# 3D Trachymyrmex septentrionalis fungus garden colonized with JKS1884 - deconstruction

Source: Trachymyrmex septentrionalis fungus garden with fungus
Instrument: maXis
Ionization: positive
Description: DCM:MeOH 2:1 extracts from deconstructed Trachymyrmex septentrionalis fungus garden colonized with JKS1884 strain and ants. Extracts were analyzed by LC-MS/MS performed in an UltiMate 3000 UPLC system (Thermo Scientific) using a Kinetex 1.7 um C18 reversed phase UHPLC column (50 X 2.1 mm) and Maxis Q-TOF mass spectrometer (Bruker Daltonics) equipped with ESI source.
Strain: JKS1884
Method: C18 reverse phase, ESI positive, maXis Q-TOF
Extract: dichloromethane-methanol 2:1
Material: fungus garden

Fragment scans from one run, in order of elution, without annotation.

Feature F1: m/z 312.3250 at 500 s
109.0988[3]|145.1031[2]|159.1240[2]|171.0992[2]|172.1749[2]|197.1044[2]|211.1820[2]|238.1203[2]|265.2562[2]|268.2715[2]|268.2957[4]|275.2729[3]|310.3110[11]|312.3241[100]

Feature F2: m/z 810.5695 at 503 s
184.0753[22]|185.0407[20]|201.0362[89]|202.0441[25]|203.0526[48]|312.1143[23]|313.1255[27]|330.1520[14]|348.2857[44]|418.3280[42]|432.3428[37]|433.3469[12]|582.3631[25]|610.3901[27]|611.3983[18]|640.4026[26]|641.4005[12]|664.4019[100]|665.4077[53]|792.5657[15]|808.5533[16]|810.5687[81]

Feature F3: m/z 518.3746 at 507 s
249.0663[7]|305.1293[25]|306.1358[4]|361.1924[100]|362.1950[18]|417.2545[33]|418.2591[8]|473.3172[10]|474.3231[6]

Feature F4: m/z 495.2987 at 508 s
105.0724[2]|119.0502[2]|142.0777[2]|147.1152[2]|159.0524[2]|184.0836[2]|199.1513[1]|229.2736[2]|238.1152[2]|243.2821[1]|284.3344[2]|296.3334[2]|334.2581[1]|399.3601[2]|435.3101[1]|452.3509[2]|453.2714[2]|455.3447[4]|457.3549[2]|492.5364[4]|493.5429[1]|495.2973[100]

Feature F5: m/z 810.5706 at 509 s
184.0730[10]|340.3933[13]|348.2860[6]|354.4099[5]|384.1594[10]|486.3561[3]|640.4016[3]|666.4191[100]|667.4211[37]|668.4266[8]|778.5370[4]|792.5625[8]|810.5731[19]

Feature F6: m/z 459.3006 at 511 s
147.1156[6]|235.0517[90]|236.0554[15]|291.1136[100]|292.1192[22]|347.1764[62]|348.1781[23]|403.2336[9]

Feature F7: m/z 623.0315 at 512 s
204.9742[4]|287.9484[4]|289.9421[7]|329.9569[5]|331.9529[9]|351.9598[9]|353.9546[5]|373.9627[4]|393.9694[20]|395.9635[4]|413.9763[13]|415.9713[15]|455.9877[19]|457.9839[6]|475.9941[22]|477.9882[38]|540.0058[97]|541.0082[14]|558.0157[35]|559.0186[5]|620.7092[6]|623.0313[100]

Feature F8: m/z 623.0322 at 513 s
204.9744[4]|287.9462[4]|289.9437[7]|291.9395[4]|329.9577[4]|331.9532[13]|351.9597[10]|353.9568[5]|373.9652[4]|393.9704[25]|395.9659[4]|413.9753[14]|415.9716[15]|455.9870[22]|457.9847[7]|475.9932[23]|477.9890[39]|540.0053[100]|541.0067[11]|558.0162[31]|620.7049[10]|623.0314[96]

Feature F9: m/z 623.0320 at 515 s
289.9431[8]|290.9264[4]|329.9555[4]|331.9524[13]|351.9577[9]|353.9568[4]|373.9631[5]|393.9702[22]|395.9644[5]|413.9758[15]|415.9716[15]|455.9880[21]|457.9830[6]|475.9932[21]|477.9884[39]|478.9890[6]|540.0061[96]|541.0100[12]|558.0162[32]|559.0237[4]|620.7012[11]|623.0320[100]

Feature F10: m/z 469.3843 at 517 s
123.1196[2]|131.0836[2]|135.1191[3]|166.1580[2]|188.2303[2]|197.0777[1]|221.1193[1]|256.2669[2]|270.2441[2]|281.0879[2]|282.3195[2]|322.8211[2]|341.3921[3]|356.3859[3]|401.3031[2]|412.3142[2]|423.3341[2]|426.3396[2]|466.4896[2]|466.5367[15]|467.5371[7]|469.3866[100]

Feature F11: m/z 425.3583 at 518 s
95.0848[9]|109.0666[5]|109.0973[7]|114.0938[9]|119.0838[6]|135.0987[5]|135.1193[7]|147.1181[6]|149.1426[6]|169.0976[5]|270.2894[5]|281.2265[6]|282.3148[6]|289.1796[5]|312.3345[6]|338.3780[9]|352.4015[14]|356.3795[5]|368.3545[6]|406.4451[7]|422.4823[5]|425.3600[100]

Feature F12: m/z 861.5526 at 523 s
149.0603[8]|163.1129[9]|219.1753[9]|267.1214[5]|415.1742[100]|416.1774[23]|417.1843[4]|471.2366[75]|472.2426[22]|473.2389[6]|527.3008[68]|528.3010[23]|529.3077[4]|563.2251[18]|564.2281[7]|581.2360[11]|583.3668[5]|619.2905[12]|620.2922[6]|675.3513[10]|731.4197[7]|861.5604[4]

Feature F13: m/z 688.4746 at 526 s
216.1353[5]|217.1221[4]|218.1553[3]|234.1560[4]|244.1335[8]|251.0911[15]|262.1456[6]|272.1263[3]|280.1541[3]|290.1372[6]|308.1508[16]|309.1497[3]|364.2213[3]|404.2089[3]|516.3259[14]|517.3325[6]|576.3481[11]|627.4329[3]|628.4519[28]|629.4549[11]|686.4600[10]|688.4772[100]

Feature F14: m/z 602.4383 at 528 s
109.1064[3]|111.1167[2]|264.1224[2]|266.1263[2]|267.2703[2]|319.2208[6]|321.2270[3]|343.1712[2]|376.1726[6]|378.1879[10]|415.2242[2]|488.2945[13]|489.3059[5]|490.3124[42]|491.3143[10]|492.3162[5]|544.3648[2]|546.3802[2]|599.4625[12]|600.3390[2]|600.4240[31]|602.4393[100]

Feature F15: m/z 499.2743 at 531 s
137.1315[4]|151.0671[2]|171.0088[2]|175.1456[2]|197.1169[2]|199.2027[2]|203.1418[3]|209.1038[2]|219.1749[25]|228.2362[2]|253.0466[2]|263.1301[2]|284.3304[5]|300.3124[2]|391.3065[2]|450.4955[2]|461.3506[2]|495.5565[2]|496.5754[6]|497.4059[3]|497.5566[2]|499.2746[100]

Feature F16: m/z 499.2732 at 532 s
112.1149[6]|129.0724[5]|133.0974[4]|142.9573[4]|155.0220[5]|158.1572[4]|182.1011[5]|199.1530[6]|203.1397[10]|219.1738[82]|270.2892[4]|295.3042[6]|300.3192[8]|364.9892[5]|380.3198[5]|428.4461[4]|441.8358[5]|496.5317[12]|497.3991[6]|497.5375[17]|497.5808[6]|499.2710[100]

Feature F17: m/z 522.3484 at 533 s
97.1025[19]|112.1171[15]|137.1333[19]|142.1299[17]|197.0754[22]|239.2411[27]|267.2673[50]|268.3038[34]|269.3045[27]|270.3135[60]|296.3308[50]|310.1116[20]|353.1592[16]|407.2425[21]|428.3522[16]|461.3993[18]|506.4385[16]|506.5729[21]|519.3719[39]|519.5181[19]|520.3685[32]|520.5796[100]

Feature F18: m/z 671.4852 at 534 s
209.1149[23]|211.0590[14]|223.1309[19]|247.1305[12]|263.1606[13]|335.1850[11]|335.2201[21]|337.2725[18]|359.2512[13]|391.2434[18]|418.2674[23]|431.2758[52]|432.2806[16]|445.2888[14]|487.3344[23]|531.3682[14]|542.3937[49]|543.3909[17]|583.3969[100]|584.3983[37]|653.4742[19]|671.4840[34]

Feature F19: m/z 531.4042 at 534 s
107.0858[47]|119.0898[28]|121.0714[28]|121.1010[44]|131.0887[40]|144.0891[23]|150.0648[25]|159.1172[27]|161.1294[26]|203.1763[37]|223.1698[26]|284.3269[43]|284.3456[45]|293.2448[24]|315.2784[24]|421.3523[40]|439.3527[26]|457.3620[44]|481.8065[26]|529.4773[27]|529.5157[23]|531.4007[100]

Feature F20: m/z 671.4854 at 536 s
207.0993[14]|263.1259[11]|335.1462[3]|337.2725[5]|449.2476[3]|543.3639[100]|544.3682[32]|545.3724[6]

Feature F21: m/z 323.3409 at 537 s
133.1015[4]|149.1346[5]|163.0317[4]|179.0881[5]|224.1094[4]|263.1681[4]|321.3249[13]|323.3412[100]

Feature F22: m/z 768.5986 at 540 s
184.0743[44]|236.1507[51]|332.1688[9]|456.3648[29]|474.3790[100]|475.3814[33]|496.3623[8]|512.3608[30]|513.3554[10]|528.3912[10]|584.4420[8]|639.5055[7]|640.5000[8]|680.5035[12]|732.5744[9]|734.5958[53]|735.5956[25]|736.6047[10]|750.5863[77]|751.5891[40]|764.5655[12]|765.5630[14]

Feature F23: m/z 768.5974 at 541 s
184.0722[25]|236.1497[64]|456.3629[22]|457.3679[14]|474.3756[100]|475.3798[22]|512.3584[17]|528.3817[8]|584.4536[9]|639.4924[9]|680.5059[16]|732.5710[12]|733.5891[10]|734.5934[72]|735.5972[36]|736.5999[10]|750.5924[92]|751.5894[36]|752.5941[9]|764.5665[28]|765.5681[81]|766.5627[38]

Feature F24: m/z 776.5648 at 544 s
184.0709[1]|299.0610[1]|355.0659[1]|496.3281[1]|614.5080[1]|776.5638[100]

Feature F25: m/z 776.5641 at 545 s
184.0752[1]|346.2772[1]|347.2704[1]|355.0677[1]|433.3036[1]|463.2889[1]|496.3270[1]|524.3237[1]|614.5045[1]|758.5548[1]|774.4899[1]|776.5638[100]

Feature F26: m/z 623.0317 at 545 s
269.9372[5]|287.9469[4]|289.9444[7]|291.9377[5]|331.9527[12]|351.9587[8]|353.9548[6]|373.9616[4]|393.9699[19]|413.9745[11]|415.9711[11]|455.9868[18]|457.9816[7]|475.9932[24]|477.9889[36]|478.9870[5]|540.0056[100]|541.0068[12]|558.0154[37]|559.0198[4]|620.7053[10]|623.0311[96]

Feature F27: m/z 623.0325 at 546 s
289.9425[4]|291.9359[4]|331.9526[8]|333.9434[4]|351.9592[6]|353.9560[4]|393.9685[19]|395.9656[5]|413.9756[13]|415.9697[11]|455.9854[18]|457.9834[5]|475.9921[23]|477.9876[35]|540.0050[100]|541.0115[9]|558.0182[35]|559.0146[4]|620.7063[17]|623.0315[99]

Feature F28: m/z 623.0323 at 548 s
269.9384[5]|289.9413[5]|309.9504[4]|329.9579[4]|331.9508[10]|349.9637[4]|351.9605[7]|353.9581[7]|373.9634[4]|393.9706[20]|413.9764[18]|415.9722[15]|455.9857[22]|457.9817[6]|475.9930[21]|477.9891[39]|540.0051[100]|541.0060[13]|558.0161[34]|559.0168[5]|620.7051[18]|623.0318[100]

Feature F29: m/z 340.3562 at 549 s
338.3414[11]|340.3568[100]

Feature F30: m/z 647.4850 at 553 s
188.1062[6]|190.1194[13]|207.1015[10]|245.1153[7]|263.1246[15]|286.1428[18]|304.1525[13]|313.2681[4]|322.1637[4]|335.1419[5]|350.1567[4]|378.2229[7]|406.2140[3]|407.2815[5]|423.2029[4]|424.2289[3]|519.3662[100]|520.3674[29]|521.3678[7]|535.3203[5]|536.3503[4]|559.4153[6]

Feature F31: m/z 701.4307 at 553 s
95.0903[7]|105.0713[2]|121.1077[2]|187.1549[3]|189.0917[3]|256.2621[3]|275.1735[3]|325.1993[2]|337.2742[5]|339.2892[3]|356.0840[3]|391.2060[3]|551.4185[3]|563.5170[3]|600.4949[6]|601.5192[7]|602.5191[4]|603.5384[4]|631.4845[3]|698.5267[4]|699.5578[4]|701.4291[100]

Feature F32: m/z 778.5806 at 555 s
184.0741[1]|348.2891[1]|496.3242[1]|497.2688[1]|535.2875[1]|616.5211[1]|778.5823[100]

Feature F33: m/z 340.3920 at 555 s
137.1369[2]|140.1384[2]|155.1617[2]|202.1049[2]|254.2851[3]|320.3209[6]|338.2544[2]|338.3405[78]|340.3929[100]

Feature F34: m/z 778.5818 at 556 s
184.0723[1]|348.2851[1]|496.3265[1]|778.5805[100]

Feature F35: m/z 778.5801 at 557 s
173.1212[1]|184.0736[5]|185.0384[1]|293.2108[1]|299.0686[1]|311.3024[1]|317.2143[1]|353.2264[1]|496.3210[1]|617.4308[1]|631.4099[1]|706.6274[1]|707.6501[1]|708.6340[1]|735.4286[1]|774.6003[1]|775.5189[1]|775.5819[1]|775.6228[1]|775.8758[1]|776.5195[1]|778.5807[100]

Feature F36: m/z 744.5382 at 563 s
244.1326[6]|251.0914[29]|262.1461[4]|264.2645[6]|272.1259[4]|280.1586[8]|282.2774[4]|290.1358[4]|308.1490[23]|326.1573[6]|400.2372[4]|463.2240[4]|489.3149[4]|572.3984[7]|573.4024[5]|578.4791[3]|632.4136[10]|633.4075[7]|684.5188[16]|685.5276[8]|742.5285[9]|744.5386[100]

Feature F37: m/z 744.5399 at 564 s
234.1464[5]|251.0937[14]|262.1431[8]|264.2668[3]|276.2677[3]|280.1526[5]|290.1371[8]|308.1504[23]|309.1539[6]|326.1628[5]|460.2627[6]|570.3768[3]|572.3846[10]|573.3948[3]|632.4139[11]|633.4149[3]|684.5152[14]|685.5274[8]|686.5186[3]|742.4623[3]|742.5259[8]|744.5383[100]

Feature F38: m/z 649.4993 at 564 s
139.0363[76]|198.0499[73]|211.0593[56]|212.0644[29]|223.1297[100]|267.1213[21]|295.1491[23]|335.2539[37]|336.2599[23]|407.2732[55]|449.3261[31]|475.2981[30]|507.3596[26]|519.3680[32]|535.3027[58]|536.3127[25]|587.4295[41]|591.3598[34]|592.3600[25]|631.4895[22]|647.4281[59]|649.4999[40]

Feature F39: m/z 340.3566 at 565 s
95.0893[1]|97.1039[1]|125.1349[1]|135.0766[1]|138.0858[1]|165.0473[1]|224.2566[1]|235.1302[1]|252.2802[1]|266.2881[2]|270.2701[1]|280.2574[1]|280.3021[2]|282.3297[1]|294.3140[1]|316.0286[1]|320.3151[1]|322.3471[11]|323.1291[2]|338.1884[1]|338.3403[7]|340.3554[100]

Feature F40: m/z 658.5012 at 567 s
195.1117[1]|225.0762[2]|318.2042[1]|388.2494[2]|389.2627[1]|416.2415[6]|432.2310[4]|433.2401[1]|434.2522[12]|435.2604[4]|489.3036[1]|544.3608[11]|545.3632[2]|546.3763[31]|547.3770[12]|548.3836[3]|601.4183[1]|613.4459[1]|655.4809[2]|655.5186[2]|656.4886[17]|658.5023[100]

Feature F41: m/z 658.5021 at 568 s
101.0767[1]|159.1199[1]|179.0674[1]|209.0816[1]|246.1057[1]|306.2422[1]|327.2232[1]|343.2185[1]|359.1934[1]|416.2495[1]|417.2407[1]|432.2455[1]|434.2485[11]|435.2573[3]|436.2577[1]|546.3764[28]|547.3848[9]|548.3685[2]|561.4820[1]|655.5041[1]|656.4866[3]|658.5002[100]

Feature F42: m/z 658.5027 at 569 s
125.0985[4]|173.1331[3]|181.0898[3]|190.1271[3]|319.2246[3]|322.1309[3]|325.3200[3]|343.2235[6]|383.2390[4]|416.2486[3]|433.3094[3]|434.2513[9]|436.2544[3]|544.3432[4]|546.3745[49]|547.3817[6]|548.3832[4]|557.3726[4]|598.5086[4]|655.5297[5]|656.4890[15]|658.4996[100]

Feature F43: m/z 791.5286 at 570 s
95.0886[7]|151.0746[9]|184.0733[29]|189.1629[9]|327.1966[7]|337.2732[7]|340.3491[7]|343.2276[15]|357.1975[7]|500.3912[14]|511.2808[15]|513.3714[8]|535.2933[16]|575.3806[14]|615.5038[8]|662.4626[9]|663.4767[10]|706.6198[7]|733.5361[9]|776.6112[9]|789.6068[7]|791.5225[100]

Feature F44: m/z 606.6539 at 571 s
127.0740[3]|267.2625[6]|268.2996[2]|282.3140[2]|284.3332[2]|296.3008[2]|296.3297[2]|300.3189[2]|323.1935[4]|323.3281[5]|324.3391[3]|325.2102[4]|325.2492[2]|326.2110[2]|328.3467[2]|352.3925[3]|590.6610[2]|603.4888[6]|603.6411[2]|604.4911[3]|604.6352[4]|606.6539[100]

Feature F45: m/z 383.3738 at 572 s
282.2595[4]|282.3149[100]|283.3186[22]|298.3108[5]|312.3268[17]|313.3309[6]|323.3530[3]|340.3626[12]|340.3963[13]|341.3971[5]|380.4207[5]|381.3959[6]|381.4272[10]

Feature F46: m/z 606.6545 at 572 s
267.2655[9]|282.3128[2]|284.3314[2]|323.1916[2]|323.3347[4]|325.2107[5]|326.2207[2]|340.3946[2]|341.3928[2]|354.4077[2]|368.3914[2]|383.1338[2]|439.1940[2]|440.2048[3]|495.2628[10]|496.2600[5]|551.3098[2]|590.6558[5]|604.4865[2]|604.5233[3]|604.6349[6]|606.6536[100]

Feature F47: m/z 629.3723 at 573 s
99.1175[1]|125.1333[1]|149.0992[1]|166.0695[1]|185.0932[1]|191.1074[1]|214.1030[1]|225.1855[1]|230.1398[1]|283.2858[1]|303.0035[1]|304.8426[1]|313.2674[1]|318.2954[1]|328.3315[1]|458.3740[1]|491.4391[1]|491.5965[1]|527.3715[1]|558.4898[1]|627.5275[1]|629.3730[100]

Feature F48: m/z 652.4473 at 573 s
383.1404[8]|439.2034[39]|440.2039[10]|460.3073[4]|495.2639[100]|496.2652[41]|497.2709[8]|551.3237[68]|552.3330[21]|553.3338[9]|607.3916[26]|608.3932[17]|648.7347[10]|649.7386[15]|650.6696[3]|650.7477[7]

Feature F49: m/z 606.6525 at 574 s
117.0674[2]|267.2690[9]|279.2289[2]|284.3307[2]|310.3184[2]|323.1951[4]|323.3299[7]|324.3332[4]|325.2066[5]|326.1792[2]|327.0789[4]|383.1360[8]|439.2018[25]|440.1984[5]|495.2655[31]|496.2682[15]|551.3263[9]|552.3267[3]|590.6627[2]|604.5196[6]|604.6378[5]|606.6536[100]

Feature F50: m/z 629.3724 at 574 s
133.0694[1]|135.1113[2]|147.1183[2]|149.1193[2]|170.1170[2]|181.1057[2]|261.2137[2]|280.2066[2]|285.0067[1]|295.1405[2]|299.0588[2]|301.2820[2]|301.3194[1]|351.1273[2]|357.0715[2]|382.1511[1]|441.2018[1]|491.4446[10]|587.2197[2]|608.6065[1]|625.6804[2]|629.3738[100]

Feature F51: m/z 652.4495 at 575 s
99.0421[4]|109.0918[4]|115.0887[5]|121.0678[4]|135.1206[4]|439.2022[29]|440.2098[14]|469.4991[4]|495.2621[100]|496.2656[28]|497.2796[5]|551.3273[52]|552.3270[21]|553.3420[11]|607.3870[17]|608.3992[8]|648.7443[16]|649.4292[5]|649.7415[16]|650.4470[6]|650.6844[9]|650.7595[12]

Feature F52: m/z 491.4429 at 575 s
99.0793[6]|109.1007[6]|111.1204[6]|123.1189[4]|149.0623[4]|168.1410[4]|185.0065[4]|201.0918[4]|206.0152[4]|226.8925[4]|252.0472[5]|282.3233[5]|327.1371[4]|335.1344[6]|336.8167[5]|354.8260[5]|406.7892[5]|434.4321[4]|466.3975[4]|489.2926[6]|489.4164[26]|491.4400[100]

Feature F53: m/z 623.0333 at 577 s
289.9406[8]|300.2880[8]|300.3212[11]|329.9597[6]|331.9520[14]|351.9596[12]|352.9456[7]|373.9662[7]|393.9698[23]|395.9648[7]|413.9790[15]|415.9688[13]|455.9885[20]|457.9786[10]|475.9931[23]|477.9906[31]|478.9924[8]|540.0057[100]|541.0049[13]|558.0142[38]|620.7066[47]|623.0330[88]

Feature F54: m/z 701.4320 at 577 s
98.1074[3]|109.1035[6]|119.0894[2]|133.0854[2]|135.1165[3]|141.0161[2]|255.1164[2]|255.2846[2]|277.1290[2]|297.0764[2]|339.3119[2]|391.3117[3]|424.3021[2]|513.2598[2]|534.6254[2]|546.4633[2]|563.5306[2]|573.4293[3]|601.5130[6]|603.5326[6]|698.6061[2]|701.4310[100]

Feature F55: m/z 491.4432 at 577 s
122.0625[9]|150.1364[10]|168.1477[9]|242.2665[10]|270.3217[9]|276.1153[10]|298.3341[9]|318.7909[17]|336.8018[10]|338.3756[10]|378.2574[8]|381.3812[9]|405.2391[9]|431.3472[8]|433.2831[8]|447.4724[8]|458.0872[9]|489.4243[12]|491.4473[100]

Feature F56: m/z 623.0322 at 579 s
274.9321[6]|282.2803[7]|287.9442[6]|288.9299[7]|289.9401[9]|300.2878[8]|300.3271[8]|331.9528[10]|351.9565[8]|353.9568[8]|393.9700[29]|413.9747[19]|415.9726[17]|455.9870[26]|457.9824[7]|475.9927[22]|477.9875[37]|540.0062[100]|541.0106[11]|558.0172[33]|620.7021[35]|623.0312[100]

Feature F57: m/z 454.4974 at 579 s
282.3152[8]|300.3246[100]|301.3298[19]|302.3335[3]|338.3768[5]|356.3892[11]|452.5126[8]

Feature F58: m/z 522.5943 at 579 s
113.0960[4]|239.2432[4]|243.1777[4]|268.3046[10]|270.3155[7]|282.3195[4]|284.3370[6]|285.3363[3]|296.3295[7]|324.3595[3]|326.3741[3]|352.3511[4]|354.3812[4]|391.2681[4]|481.2982[4]|519.3138[3]|520.5812[11]|522.5928[100]

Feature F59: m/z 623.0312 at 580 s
125.9910[5]|269.9352[5]|289.9427[6]|300.2912[6]|300.3261[6]|329.9573[4]|331.9532[9]|351.9594[7]|393.9671[22]|395.9661[5]|413.9770[21]|415.9743[11]|455.9837[19]|457.9836[8]|475.9925[24]|477.9866[42]|478.9836[4]|540.0054[100]|541.0081[14]|558.0174[31]|620.7047[20]|623.0306[94]

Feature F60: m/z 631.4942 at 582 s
282.1639[5]|362.1904[6]|418.2501[26]|419.2542[6]|474.3128[100]|475.3153[32]|476.3289[3]|530.3094[3]|530.3759[58]|531.3760[22]|532.3810[9]|586.4377[33]|587.4409[12]
